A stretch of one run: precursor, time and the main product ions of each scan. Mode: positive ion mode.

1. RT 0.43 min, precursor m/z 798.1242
160.0747 <100>; 622.0286 <20>; 161.0782 <10>; 177.1011 <8>

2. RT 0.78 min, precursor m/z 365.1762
365.1782 <100>; 146.0583 <14>; 127.0517 <9>; 283.2445 <8>; 205.0897 <8>; 118.0682 <8>; 153.0706 <7>; 130.0742 <7>; 266.9902 <7>; 324.1520 <7>; 141.1040 <7>; 95.0862 <6>; 188.0606 <6>; 149.0223 <6>

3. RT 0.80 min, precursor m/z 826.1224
622.0287 <100>; 188.0698 <30>; 623.0306 <14>; 205.0952 <10>; 146.0591 <4>; 189.0729 <3>

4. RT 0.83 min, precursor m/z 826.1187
622.0280 <100>; 188.0698 <34>; 623.0300 <12>; 205.0959 <10>; 189.0732 <4>

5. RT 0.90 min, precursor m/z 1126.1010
188.0695 <100>; 205.0967 <43>; 922.0107 <20>; 227.0775 <12>; 189.0726 <11>; 249.0599 <8>; 206.0983 <7>; 315.0816 <5>; 923.0106 <4>; 203.0579 <4>

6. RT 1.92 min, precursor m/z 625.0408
622.0283 <100>; 623.0314 <35>; 540.0067 <14>; 477.9876 <6>; 558.0178 <5>; 393.9698 <5>; 475.9926 <4>; 541.0092 <3>; 455.9891 <3>

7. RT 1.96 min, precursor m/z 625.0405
622.0285 <100>; 623.0314 <32>; 540.0069 <15>; 477.9886 <6>; 558.0165 <5>; 393.9698 <4>; 475.9948 <4>; 541.0094 <4>; 455.9873 <3>

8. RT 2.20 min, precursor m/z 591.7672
189.0860 <100>; 217.0805 <64>; 166.0853 <47>; 120.0813 <25>; 129.1018 <23>; 237.1230 <20>; 230.1468 <19>; 171.0717 <19>; 195.1134 <18>; 213.0861 <14>; 346.1200 <14>; 447.1778 <13>; 491.2186 <13>; 341.1762 <12>

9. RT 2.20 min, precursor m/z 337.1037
162.0541 <100>; 147.0612 <16>; 146.0576 <16>; 113.0269 <11>; 163.0583 <11>; 337.1017 <9>; 160.1020 <8>; 188.0629 <6>; 85.0285 <6>; 166.9988 <6>; 210.1366 <6>; 112.9872 <6>; 145.0824 <6>; 236.0873 <6>

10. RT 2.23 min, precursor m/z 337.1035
162.0535 <100>; 144.0435 <13>; 159.0935 <12>; 147.0614 <9>; 146.0573 <9>; 189.0742 <8>; 187.9727 <7>; 226.1091 <7>; 188.0772 <6>; 99.0072 <6>; 77.0355 <6>; 135.1144 <6>; 197.1385 <5>; 131.0005 <5>

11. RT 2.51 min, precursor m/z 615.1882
337.1047 <100>; 338.1078 <23>; 301.0731 <19>; 228.0947 <9>; 323.0593 <8>; 375.0052 <6>; 267.0586 <5>; 339.1984 <5>; 203.0459 <5>; 337.0609 <5>; 200.1140 <4>; 541.0893 <4>; 571.2220 <4>; 228.1349 <4>

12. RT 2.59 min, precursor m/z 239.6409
120.0808 <100>; 186.1351 <33>; 169.1094 <31>; 103.0539 <23>; 155.0815 <20>; 166.0882 <16>; 214.1262 <15>; 121.0842 <14>; 112.0844 <11>; 113.0692 <11>; 154.0946 <8>; 127.1077 <8>; 197.1001 <7>; 93.0448 <7>

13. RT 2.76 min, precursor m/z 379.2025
116.0704 <100>; 243.0865 <78>; 120.0812 <71>; 371.2060 <45>; 195.1111 <41>; 237.1337 <37>; 209.1395 <33>; 274.1521 <29>; 254.1584 <26>; 192.1118 <19>; 203.1027 <18>; 194.1284 <18>; 140.0823 <17>; 252.1352 <16>

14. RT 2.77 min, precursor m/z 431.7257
159.1125 <100>; 175.1184 <45>; 169.1332 <38>; 287.1358 <25>; 269.1241 <22>; 197.1263 <18>; 129.0649 <13>; 172.0712 <13>; 214.1550 <13>; 217.1362 <12>; 242.1513 <12>; 84.0481 <12>; 418.1837 <10>; 114.0935 <10>

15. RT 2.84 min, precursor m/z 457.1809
457.1799 <100>; 421.2027 <11>; 442.2428 <2>; 422.2116 <1>; 124.0860 <1>; 198.0902 <1>; 154.0975 <1>; 263.1109 <1>; 335.6766 <1>; 220.9952 <1>; 281.0268 <1>; 421.3156 <1>; 331.2109 <1>

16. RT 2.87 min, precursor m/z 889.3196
874.4260 <100>; 849.3419 <63>; 849.8433 <56>; 875.4286 <45>; 417.1251 <44>; 246.1544 <41>; 850.3444 <28>; 824.2582 <22>; 187.0705 <20>; 302.0973 <20>; 346.0882 <19>; 561.2993 <18>; 695.2147 <17>; 136.0756 <17>

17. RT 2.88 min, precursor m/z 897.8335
860.3331 <100>; 874.4263 <71>; 860.8337 <67>; 849.3399 <58>; 849.8422 <54>; 246.1557 <44>; 875.4301 <30>; 417.1246 <28>; 850.3436 <23>; 861.3386 <23>; 187.0691 <17>; 552.1936 <15>; 824.2558 <15>; 561.2979 <15>

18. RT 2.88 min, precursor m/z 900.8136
860.3325 <100>; 860.8342 <85>; 246.1551 <51>; 874.4232 <46>; 861.3348 <40>; 849.8450 <31>; 849.3391 <29>; 417.1238 <26>; 875.4329 <24>; 850.3439 <17>; 861.8369 <14>; 561.2979 <12>; 187.0704 <12>; 552.1934 <11>

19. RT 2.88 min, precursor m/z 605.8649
246.1551 <100>; 579.2133 <72>; 175.1187 <64>; 159.0752 <38>; 579.5482 <30>; 579.8757 <26>; 561.2931 <24>; 361.1807 <21>; 141.0648 <21>; 326.1421 <13>; 247.1561 <13>; 552.1802 <12>; 115.0885 <12>; 474.2640 <11>

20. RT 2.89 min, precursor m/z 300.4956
110.0707 <100>; 255.1112 <39>; 91.0547 <21>; 136.0765 <20>; 178.1326 <17>; 235.1222 <17>; 163.1217 <14>; 195.0772 <13>; 166.0632 <9>; 255.1782 <8>; 103.0563 <8>; 120.0533 <7>; 156.0763 <7>; 223.1726 <7>

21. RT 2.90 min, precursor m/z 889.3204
874.4265 <100>; 849.8437 <51>; 849.3411 <48>; 417.1224 <45>; 246.1553 <40>; 875.4283 <39>; 824.2560 <26>; 302.0979 <26>; 850.3429 <24>; 580.1866 <21>; 552.1964 <20>; 346.0880 <19>; 231.0592 <18>; 561.2983 <18>

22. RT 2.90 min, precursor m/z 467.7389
189.0864 <100>; 129.1016 <85>; 120.0794 <73>; 171.0752 <36>; 126.0556 <28>; 204.1316 <27>; 217.0830 <25>; 332.2266 <25>; 403.2676 <24>; 284.1570 <20>; 130.0871 <19>; 84.0823 <18>; 205.0945 <16>; 358.2148 <16>

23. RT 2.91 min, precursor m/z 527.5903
445.2498 <100>; 129.1026 <59>; 120.0806 <51>; 203.1034 <48>; 175.1172 <34>; 231.0983 <29>; 388.2302 <28>; 428.2229 <26>; 158.0931 <25>; 446.2501 <24>; 243.1440 <21>; 257.1597 <20>; 189.0862 <19>; 226.1180 <19>

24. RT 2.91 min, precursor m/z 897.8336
217.0808 <100>; 445.2498 <95>; 661.3264 <89>; 346.1241 <66>; 774.4108 <63>; 318.1290 <57>; 562.1992 <55>; 790.8801 <54>; 791.3834 <50>; 860.3319 <48>; 244.1274 <47>; 175.1183 <47>; 129.1008 <46>; 618.3199 <45>

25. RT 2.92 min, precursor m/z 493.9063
445.2502 <100>; 129.1023 <58>; 120.0804 <53>; 175.1182 <37>; 394.1714 <29>; 412.1814 <27>; 189.0860 <26>; 217.0822 <21>; 186.1237 <21>; 388.2292 <19>; 446.2516 <17>; 199.0684 <17>; 158.0890 <17>; 274.1875 <16>

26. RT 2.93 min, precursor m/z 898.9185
898.9174 <100>; 217.0817 <9>; 661.3261 <8>; 790.8813 <6>; 445.2508 <6>; 318.1288 <5>; 346.1243 <5>; 244.1281 <4>; 129.1019 <4>; 774.4099 <4>; 562.1984 <4>; 791.3786 <4>; 618.3206 <4>; 300.1169 <3>

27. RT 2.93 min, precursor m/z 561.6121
189.0860 <100>; 129.1023 <65>; 217.0813 <48>; 218.1500 <44>; 154.0491 <44>; 120.0804 <42>; 126.0546 <33>; 319.1939 <28>; 147.1120 <28>; 173.1286 <21>; 171.0750 <21>; 130.0865 <21>; 519.3099 <20>; 102.0569 <18>

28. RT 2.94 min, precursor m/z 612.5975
612.5964 <100>; 445.2501 <69>; 217.0812 <49>; 171.0742 <34>; 606.2620 <27>; 175.1188 <26>; 428.2234 <21>; 189.0849 <21>; 597.5848 <21>; 129.0997 <20>; 120.0772 <19>; 574.2985 <18>; 578.5961 <18>; 129.0698 <18>

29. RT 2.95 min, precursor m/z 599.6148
445.2512 <100>; 217.0809 <70>; 189.0862 <62>; 120.0805 <54>; 574.2942 <50>; 129.1021 <45>; 171.0758 <42>; 175.1183 <36>; 446.2534 <25>; 388.2286 <19>; 243.1434 <18>; 226.1177 <18>; 158.0921 <16>; 129.0655 <15>

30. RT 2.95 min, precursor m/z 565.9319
445.2509 <100>; 189.0862 <49>; 120.0799 <48>; 129.1015 <37>; 217.0802 <31>; 175.1184 <30>; 446.2495 <23>; 388.2308 <18>; 243.1442 <17>; 144.0648 <17>; 199.0701 <16>; 226.1192 <16>; 158.0918 <15>; 314.1812 <15>

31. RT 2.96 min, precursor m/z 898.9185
898.9176 <100>; 217.0822 <11>; 790.8809 <8>; 661.3261 <8>; 129.1034 <6>; 445.2519 <6>; 318.1274 <5>; 774.4092 <5>; 346.1263 <5>; 562.2017 <5>; 175.1174 <5>; 244.1286 <5>; 189.0862 <4>; 889.9155 <4>

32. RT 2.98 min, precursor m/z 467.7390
129.1020 <100>; 120.0808 <69>; 189.0852 <56>; 204.1339 <26>; 332.2295 <22>; 173.1272 <20>; 171.0757 <19>; 217.0805 <17>; 84.0805 <15>; 130.1048 <15>; 102.0551 <14>; 213.0851 <14>; 126.0536 <14>; 144.0658 <12>

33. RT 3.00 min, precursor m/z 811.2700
718.3247 <100>; 205.0810 <87>; 629.2759 <50>; 187.0704 <45>; 417.1245 <41>; 719.3279 <38>; 401.1656 <36>; 314.1334 <32>; 695.2148 <30>; 383.1559 <22>; 302.0960 <21>; 580.1876 <21>; 346.0887 <20>; 136.0748 <20>

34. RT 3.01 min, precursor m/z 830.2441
790.2651 <100>; 790.7669 <79>; 791.2690 <35>; 205.0799 <32>; 718.3224 <25>; 793.2751 <25>; 187.0696 <25>; 782.2789 <22>; 745.7424 <13>; 417.1270 <13>; 793.7720 <12>; 302.0985 <12>; 791.7683 <12>; 159.0753 <12>

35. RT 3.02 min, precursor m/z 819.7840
718.3243 <100>; 205.0806 <85>; 417.1265 <52>; 629.2811 <47>; 187.0698 <46>; 719.3286 <37>; 552.1945 <30>; 302.0955 <28>; 782.2778 <25>; 695.2159 <25>; 314.1343 <24>; 401.1646 <23>; 346.0856 <21>; 141.0648 <16>

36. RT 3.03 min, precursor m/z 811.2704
718.3273 <100>; 205.0810 <89>; 187.0702 <55>; 629.2768 <49>; 401.1632 <43>; 314.1338 <41>; 417.1239 <41>; 719.3257 <32>; 346.0853 <32>; 383.1557 <30>; 302.0992 <27>; 695.2173 <24>; 136.0764 <24>; 316.1505 <22>

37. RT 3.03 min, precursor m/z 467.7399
129.1020 <100>; 120.0801 <90>; 189.0860 <54>; 154.0476 <44>; 217.0790 <41>; 204.1336 <41>; 126.0541 <30>; 332.2286 <30>; 173.1251 <28>; 185.0922 <21>; 200.1384 <20>; 84.0821 <19>; 190.0897 <19>; 222.1250 <18>

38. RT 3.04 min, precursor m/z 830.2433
790.7695 <100>; 790.2639 <82>; 205.0805 <55>; 791.2601 <50>; 793.2668 <49>; 718.3187 <32>; 159.0751 <32>; 793.7751 <30>; 187.0677 <29>; 629.2780 <28>; 782.2704 <28>; 231.0612 <26>; 201.1239 <25>; 719.3344 <24>

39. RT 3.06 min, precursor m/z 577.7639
189.0865 <100>; 171.0755 <85>; 217.0809 <82>; 120.0806 <82>; 129.1016 <51>; 244.1278 <30>; 231.0961 <25>; 203.1026 <25>; 226.1176 <25>; 430.1871 <21>; 129.0655 <20>; 279.1674 <20>; 412.1823 <16>; 531.2462 <16>

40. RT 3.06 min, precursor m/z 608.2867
445.2505 <100>; 129.1009 <45>; 574.2987 <42>; 215.1010 <40>; 175.1190 <37>; 243.0959 <37>; 120.0798 <35>; 171.0739 <27>; 199.0691 <27>; 244.1273 <24>; 189.0842 <23>; 216.1015 <22>; 158.0914 <20>; 243.1435 <20>

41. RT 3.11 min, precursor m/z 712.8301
175.1065 <100>; 203.1014 <51>; 129.1014 <47>; 289.1496 <44>; 505.2246 <37>; 660.2836 <34>; 217.0806 <31>; 231.0970 <31>; 244.1272 <31>; 118.0858 <29>; 232.1270 <28>; 120.0804 <26>; 271.1378 <26>; 274.1015 <23>

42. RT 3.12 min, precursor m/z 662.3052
175.1066 <100>; 129.1010 <54>; 289.1507 <38>; 217.0793 <35>; 559.2374 <31>; 505.2213 <30>; 118.0837 <29>; 232.1271 <28>; 271.1374 <25>; 541.2223 <22>; 274.1025 <20>; 334.1386 <20>; 430.1892 <20>; 189.0864 <20>

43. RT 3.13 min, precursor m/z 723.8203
253.0915 <100>; 352.1562 <60>; 203.1005 <38>; 723.8195 <36>; 635.3487 <33>; 129.1018 <26>; 522.2620 <25>; 353.1632 <19>; 465.2418 <16>; 225.0976 <15>; 706.3887 <13>; 254.0907 <12>; 140.0699 <9>; 231.0926 <8>

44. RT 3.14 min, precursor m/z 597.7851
175.1064 <100>; 129.1017 <62>; 118.0858 <52>; 430.1918 <45>; 334.1362 <39>; 289.1488 <35>; 120.0797 <32>; 577.2612 <31>; 189.0845 <29>; 217.0808 <28>; 232.1283 <26>; 505.2227 <23>; 244.1280 <23>; 226.1166 <22>

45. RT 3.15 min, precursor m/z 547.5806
217.0802 <100>; 189.0854 <71>; 129.1020 <68>; 120.0802 <65>; 118.0857 <62>; 175.1060 <49>; 171.0753 <45>; 256.0944 <21>; 346.1227 <20>; 274.1023 <20>; 244.1277 <19>; 102.0539 <18>; 334.1373 <16>; 231.0985 <15>

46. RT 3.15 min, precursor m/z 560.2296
171.0758 <100>; 129.1027 <85>; 217.0815 <82>; 189.0853 <76>; 175.1065 <32>; 203.1047 <32>; 153.0642 <29>; 199.0707 <27>; 120.0804 <25>; 144.0633 <24>; 129.0656 <24>; 500.7097 <19>; 445.6608 <18>; 543.1696 <17>

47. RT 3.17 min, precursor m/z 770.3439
175.1067 <100>; 505.2238 <66>; 289.1490 <66>; 217.0809 <55>; 189.0860 <53>; 129.1012 <38>; 232.1283 <34>; 418.1913 <33>; 274.1024 <27>; 118.0858 <27>; 271.1386 <26>; 199.0701 <26>; 618.3069 <21>; 172.0708 <20>

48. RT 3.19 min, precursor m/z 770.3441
175.1066 <100>; 217.0809 <60>; 289.1496 <49>; 129.1017 <44>; 189.0861 <43>; 505.2226 <43>; 118.0869 <35>; 232.1274 <31>; 199.0695 <29>; 274.1009 <28>; 271.1372 <27>; 418.1931 <22>; 172.0700 <20>; 328.1112 <20>

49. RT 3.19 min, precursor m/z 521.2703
129.1016 <100>; 120.0790 <60>; 189.0860 <60>; 417.2538 <53>; 173.1264 <28>; 171.0752 <26>; 144.0643 <23>; 190.0896 <21>; 359.2209 <18>; 84.0459 <16>; 102.0539 <15>; 186.1220 <15>; 126.0543 <15>; 418.2646 <14>

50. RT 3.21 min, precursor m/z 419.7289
129.1023 <100>; 120.0803 <47>; 417.2517 <33>; 189.0867 <22>; 173.1270 <18>; 84.0795 <14>; 186.1234 <13>; 84.0453 <12>; 181.0629 <12>; 190.0888 <12>; 217.0809 <11>; 126.0562 <11>; 121.0828 <11>; 173.0925 <10>

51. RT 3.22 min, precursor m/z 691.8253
219.1326 <100>; 189.0862 <99>; 120.0803 <84>; 217.0799 <65>; 173.1269 <35>; 235.1063 <35>; 473.7097 <34>; 129.1020 <31>; 132.1024 <25>; 346.1218 <24>; 207.1123 <22>; 447.1696 <20>; 315.1286 <19>; 201.1222 <17>

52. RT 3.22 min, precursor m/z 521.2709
189.0855 <100>; 417.2543 <97>; 129.1020 <95>; 120.0812 <91>; 359.2212 <41>; 217.0793 <40>; 186.1255 <39>; 171.0771 <38>; 173.1268 <32>; 418.2599 <30>; 415.7633 <28>; 195.1126 <26>; 175.1172 <24>; 84.0807 <23>

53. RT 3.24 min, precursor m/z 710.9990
460.6993 <100>; 355.1603 <91>; 215.1033 <67>; 187.1069 <61>; 708.3166 <53>; 185.0910 <51>; 276.1643 <45>; 129.1017 <41>; 492.2429 <39>; 169.0966 <34>; 709.3176 <32>; 633.2213 <30>; 258.1020 <28>; 200.1379 <27>

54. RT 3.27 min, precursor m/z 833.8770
175.1066 <100>; 243.0974 <85>; 505.2239 <85>; 217.0808 <62>; 289.1501 <52>; 215.1039 <48>; 418.1930 <42>; 271.1389 <40>; 120.0814 <40>; 232.1279 <30>; 274.1026 <30>; 199.0737 <28>; 775.3345 <27>; 473.1914 <24>

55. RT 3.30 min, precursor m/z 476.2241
120.0811 <100>; 159.0759 <47>; 187.0718 <40>; 175.1055 <34>; 217.0810 <30>; 141.0646 <25>; 129.1018 <24>; 169.0623 <18>; 172.0690 <17>; 118.0881 <15>; 261.1589 <15>; 334.1378 <14>; 198.0925 <13>; 233.1636 <13>

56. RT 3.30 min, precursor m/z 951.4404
951.4408 <100>; 334.1388 <54>; 505.2241 <47>; 418.1915 <22>; 645.2849 <21>; 532.2061 <18>; 120.0806 <17>; 459.2219 <15>; 663.2947 <14>; 289.1503 <13>; 618.3040 <13>; 777.3510 <12>; 187.0710 <12>; 447.2276 <11>

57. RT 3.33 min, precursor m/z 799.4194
486.2548 <100>; 240.1342 <44>; 355.1595 <39>; 169.0965 <28>; 487.2590 <27>; 454.2283 <19>; 799.4299 <18>; 668.3256 <15>; 553.2933 <15>; 215.1025 <13>; 356.1642 <11>; 241.1339 <9>; 436.2201 <8>; 525.3036 <8>

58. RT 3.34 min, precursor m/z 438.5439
110.0722 <100>; 140.0727 <76>; 403.1992 <59>; 435.1992 <59>; 409.1886 <50>; 122.0739 <49>; 277.1435 <45>; 253.0906 <43>; 272.1391 <41>; 322.1129 <39>; 340.2108 <38>; 212.0922 <37>; 184.1144 <37>; 436.2172 <37>

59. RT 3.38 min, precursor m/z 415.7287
225.1696 <100>; 159.0902 <95>; 130.0650 <77>; 355.2798 <70>; 253.1644 <48>; 242.1981 <44>; 270.1925 <43>; 129.1011 <39>; 383.2766 <38>; 133.0608 <35>; 157.1066 <31>; 183.1454 <25>; 227.0648 <23>; 132.0788 <20>

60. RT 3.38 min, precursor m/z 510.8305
171.1479 <100>; 199.1446 <69>; 272.1710 <61>; 470.3040 <53>; 325.2229 <50>; 254.1479 <48>; 155.0799 <44>; 255.1429 <35>; 353.2140 <35>; 169.1333 <33>; 296.1954 <33>; 197.1269 <26>; 371.2415 <20>; 172.1508 <19>

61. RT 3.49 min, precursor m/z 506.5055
129.1027 <100>; 226.1162 <34>; 213.0857 <30>; 240.1352 <29>; 215.1370 <27>; 216.1337 <26>; 86.0968 <22>; 84.0832 <21>; 244.1340 <20>; 209.0912 <17>; 102.0539 <15>; 471.3032 <15>; 185.0905 <15>; 171.0806 <14>

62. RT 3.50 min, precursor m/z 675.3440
159.0905 <100>; 199.1789 <41>; 129.1019 <38>; 316.1280 <31>; 675.3433 <30>; 244.0908 <28>; 431.1532 <21>; 262.1037 <20>; 216.1006 <19>; 543.2936 <16>; 288.1376 <14>; 449.1830 <13>; 227.1760 <12>; 299.1012 <12>

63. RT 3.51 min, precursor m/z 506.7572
129.1021 <100>; 84.0813 <41>; 226.1179 <39>; 213.0866 <36>; 209.0937 <30>; 240.1336 <26>; 215.1399 <18>; 216.1383 <17>; 244.1281 <16>; 201.0864 <14>; 199.1158 <14>; 197.1276 <13>; 104.0545 <11>; 173.0901 <11>

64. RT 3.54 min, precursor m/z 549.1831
549.1828 <100>; 513.2067 <12>; 515.2034 <5>; 514.2037 <4>; 477.2270 <2>; 331.1739 <2>; 129.1015 <1>; 120.0814 <1>; 494.0016 <1>; 136.0752 <1>; 197.1250 <1>; 147.0552 <1>; 169.0990 <1>; 236.0625 <1>

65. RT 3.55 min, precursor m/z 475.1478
475.1454 <100>; 439.1668 <13>; 441.1694 <5>; 331.2139 <4>; 130.0659 <3>; 373.1550 <3>; 93.0650 <3>; 111.0644 <3>; 170.0623 <3>; 199.0643 <3>; 129.1035 <3>; 186.0878 <3>; 279.0895 <3>; 274.1228 <3>

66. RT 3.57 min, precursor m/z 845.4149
845.4135 <100>; 159.0909 <53>; 714.3182 <45>; 584.2084 <43>; 286.1143 <43>; 697.2944 <38>; 316.1281 <37>; 430.1684 <30>; 601.2367 <30>; 399.2000 <28>; 556.2123 <27>; 567.1859 <25>; 539.1859 <23>; 715.3228 <22>

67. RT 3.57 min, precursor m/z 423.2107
159.0902 <100>; 170.0578 <31>; 130.0652 <28>; 216.1034 <27>; 217.1033 <13>; 335.0926 <13>; 318.1284 <11>; 187.0865 <11>; 224.0659 <11>; 225.0992 <11>; 243.1058 <11>; 299.1038 <10>; 171.0636 <9>; 170.0976 <9>

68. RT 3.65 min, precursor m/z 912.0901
885.4357 <100>; 885.7711 <80>; 885.1050 <68>; 886.1073 <48>; 221.1261 <38>; 244.1671 <31>; 886.4438 <22>; 802.7322 <15>; 249.1225 <12>; 850.9150 <8>; 802.3992 <8>; 270.1045 <7>; 120.0756 <7>; 129.1002 <7>

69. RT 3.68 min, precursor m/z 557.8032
159.0917 <100>; 383.2750 <77>; 225.1701 <71>; 541.3614 <48>; 355.2795 <41>; 253.1661 <37>; 130.0635 <35>; 157.1081 <33>; 242.2002 <29>; 240.1331 <29>; 270.1892 <23>; 170.0601 <22>; 172.0711 <21>; 183.1453 <20>

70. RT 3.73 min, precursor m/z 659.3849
659.3916 <100>; 120.0806 <19>; 129.1015 <16>; 130.0481 <12>; 175.1220 <12>; 271.1750 <11>; 329.9803 <8>; 346.0878 <7>; 233.1642 <7>; 298.1438 <7>; 242.1522 <7>; 263.0800 <7>; 513.0849 <7>; 203.0356 <7>

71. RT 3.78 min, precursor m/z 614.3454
159.0906 <100>; 199.1789 <37>; 170.0626 <31>; 175.1179 <25>; 288.2003 <13>; 316.1277 <13>; 492.7464 <13>; 227.1740 <12>; 501.2563 <12>; 572.3444 <12>; 132.0799 <11>; 141.1023 <11>; 272.1779 <11>; 271.1757 <10>

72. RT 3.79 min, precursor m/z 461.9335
159.0910 <100>; 225.1711 <66>; 355.2822 <54>; 201.1228 <42>; 270.1901 <41>; 288.2007 <36>; 175.1170 <36>; 130.0657 <36>; 383.2755 <29>; 157.1062 <29>; 242.1964 <23>; 132.0798 <22>; 129.0994 <20>; 271.1768 <18>

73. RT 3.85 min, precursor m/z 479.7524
159.0916 <100>; 141.1024 <45>; 226.0812 <33>; 272.1758 <31>; 300.1687 <27>; 170.0577 <26>; 187.0854 <25>; 172.0713 <25>; 216.1003 <24>; 335.1012 <19>; 227.1505 <19>; 130.0657 <17>; 86.0964 <17>; 183.1114 <16>

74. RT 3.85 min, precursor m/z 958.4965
958.4984 <100>; 827.4064 <43>; 697.2941 <30>; 300.1705 <30>; 810.3791 <26>; 714.3183 <23>; 530.2913 <18>; 659.3312 <18>; 543.2590 <17>; 429.2101 <17>; 399.1955 <16>; 941.4830 <16>; 669.3004 <16>; 286.1135 <15>

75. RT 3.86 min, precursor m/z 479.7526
159.0894 <100>; 141.1003 <61>; 130.0642 <50>; 272.1728 <45>; 226.0807 <39>; 86.0979 <33>; 170.0579 <29>; 269.0885 <27>; 132.0797 <26>; 187.0879 <25>; 144.0779 <25>; 158.0826 <25>; 227.1529 <25>; 335.0978 <24>

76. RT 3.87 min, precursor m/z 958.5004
958.5020 <100>; 827.3998 <30>; 810.3831 <28>; 300.1728 <24>; 159.0904 <23>; 697.2986 <21>; 528.2416 <21>; 669.3034 <19>; 652.2632 <19>; 543.2545 <18>; 272.1708 <18>; 828.4044 <17>; 286.1157 <15>; 714.3204 <15>

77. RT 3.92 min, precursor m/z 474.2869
120.0802 <100>; 438.2433 <40>; 465.2836 <25>; 312.2024 <22>; 253.1665 <16>; 168.0758 <14>; 410.2495 <12>; 279.1696 <12>; 169.0580 <11>; 86.0977 <11>; 115.0880 <11>; 143.1182 <10>; 132.1021 <10>; 140.0821 <10>

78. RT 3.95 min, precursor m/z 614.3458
383.2756 <100>; 569.3545 <74>; 355.2808 <46>; 225.1704 <37>; 541.3588 <37>; 159.0913 <37>; 245.1854 <33>; 270.1913 <28>; 548.7989 <25>; 570.3552 <24>; 384.2788 <24>; 253.1647 <20>; 172.0717 <20>; 242.1974 <18>

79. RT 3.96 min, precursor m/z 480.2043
209.1165 <100>; 135.0801 <87>; 173.0947 <28>; 210.1189 <13>; 480.2039 <13>; 223.0763 <10>; 136.0858 <10>; 207.0809 <9>; 251.1285 <9>; 177.0890 <8>; 399.1595 <8>; 171.0799 <7>; 283.0966 <6>; 193.0924 <5>

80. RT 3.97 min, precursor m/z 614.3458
383.2754 <100>; 569.3543 <69>; 355.2809 <50>; 159.0912 <49>; 225.1698 <49>; 541.3585 <36>; 270.1920 <29>; 253.1647 <26>; 245.1852 <26>; 384.2777 <22>; 172.0708 <21>; 130.0646 <21>; 242.1964 <21>; 86.0967 <19>

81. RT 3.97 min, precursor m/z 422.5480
159.0905 <100>; 130.0651 <72>; 242.1949 <71>; 225.1721 <62>; 270.1915 <46>; 380.1516 <38>; 170.0605 <36>; 377.1857 <35>; 157.1071 <34>; 112.0843 <33>; 355.2796 <32>; 183.1469 <30>; 132.0786 <28>; 210.0168 <25>

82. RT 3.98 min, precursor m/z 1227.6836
1227.6840 <100>; 698.3984 <1>; 1210.6544 <1>; 1211.6536 <1>; 1114.6040 <1>; 670.4056 <1>; 966.4830 <1>; 587.3733 <1>; 813.4539 <1>; 494.2111 <1>; 1002.7097 <1>; 659.3288 <1>; 699.3869 <1>; 1223.9375 <1>

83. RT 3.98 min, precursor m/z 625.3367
622.0284 <100>; 623.0317 <33>; 540.0060 <13>; 625.3350 <6>; 477.9886 <5>; 541.0099 <5>; 558.0179 <4>; 393.9690 <3>; 475.9910 <3>

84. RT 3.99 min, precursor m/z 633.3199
633.3215 <100>; 377.6899 <38>; 377.1933 <32>; 551.2108 <26>; 624.8125 <22>; 225.1672 <20>; 463.2294 <17>; 454.7063 <15>; 157.1077 <14>; 130.0644 <14>; 417.1846 <13>; 368.1895 <12>; 625.7982 <12>; 403.2017 <12>

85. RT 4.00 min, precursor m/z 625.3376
622.0281 <100>; 623.0317 <30>; 540.0053 <12>; 477.9900 <6>; 558.0172 <5>; 541.0092 <5>; 393.9700 <3>; 475.9935 <3>

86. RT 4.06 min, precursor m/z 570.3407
184.0728 <100>; 104.1069 <18>; 552.3271 <11>; 412.2075 <11>; 185.0765 <10>; 570.3412 <9>; 534.3143 <9>; 453.2397 <6>; 516.3072 <5>; 553.3343 <5>; 452.2424 <4>; 413.2078 <4>; 291.0858 <4>; 554.2603 <4>

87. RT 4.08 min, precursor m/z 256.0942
170.0943 <100>; 214.0839 <48>; 153.0678 <39>; 169.0858 <25>; 152.0605 <25>; 196.0737 <13>; 171.0976 <10>; 215.0896 <9>; 168.0783 <9>; 256.0942 <6>; 154.0708 <5>; 167.0705 <5>; 143.0829 <5>; 238.0838 <5>

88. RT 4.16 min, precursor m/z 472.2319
183.1007 <100>; 182.0953 <12>; 184.1052 <12>

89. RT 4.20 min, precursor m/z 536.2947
159.0908 <100>; 199.1792 <39>; 170.0590 <19>; 316.1284 <18>; 86.0969 <15>; 227.1741 <15>; 172.0708 <14>; 286.1129 <13>; 216.1006 <13>; 240.1326 <11>; 335.0978 <10>; 132.0807 <10>; 132.1006 <10>; 300.1695 <9>

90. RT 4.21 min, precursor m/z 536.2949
159.0906 <100>; 199.1799 <33>; 170.0595 <25>; 316.1287 <20>; 86.0976 <19>; 227.1728 <14>; 172.0712 <14>; 300.1690 <13>; 148.0038 <12>; 299.0998 <12>; 286.1126 <12>; 130.0646 <11>; 216.1007 <10>; 132.1015 <10>

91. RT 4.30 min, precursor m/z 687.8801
530.3448 <100>; 287.1490 <78>; 159.0914 <70>; 304.1753 <47>; 245.1836 <47>; 400.2329 <38>; 502.3492 <37>; 172.0711 <33>; 622.3314 <32>; 622.8322 <32>; 417.2621 <31>; 531.3442 <30>; 130.0646 <23>; 565.7912 <23>

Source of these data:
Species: Mus musculus
Instrument: impact
Material: caecum tissue
Method: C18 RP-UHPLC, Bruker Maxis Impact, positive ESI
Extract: methanol-water (1:1)
Health: colorectal cancer
Data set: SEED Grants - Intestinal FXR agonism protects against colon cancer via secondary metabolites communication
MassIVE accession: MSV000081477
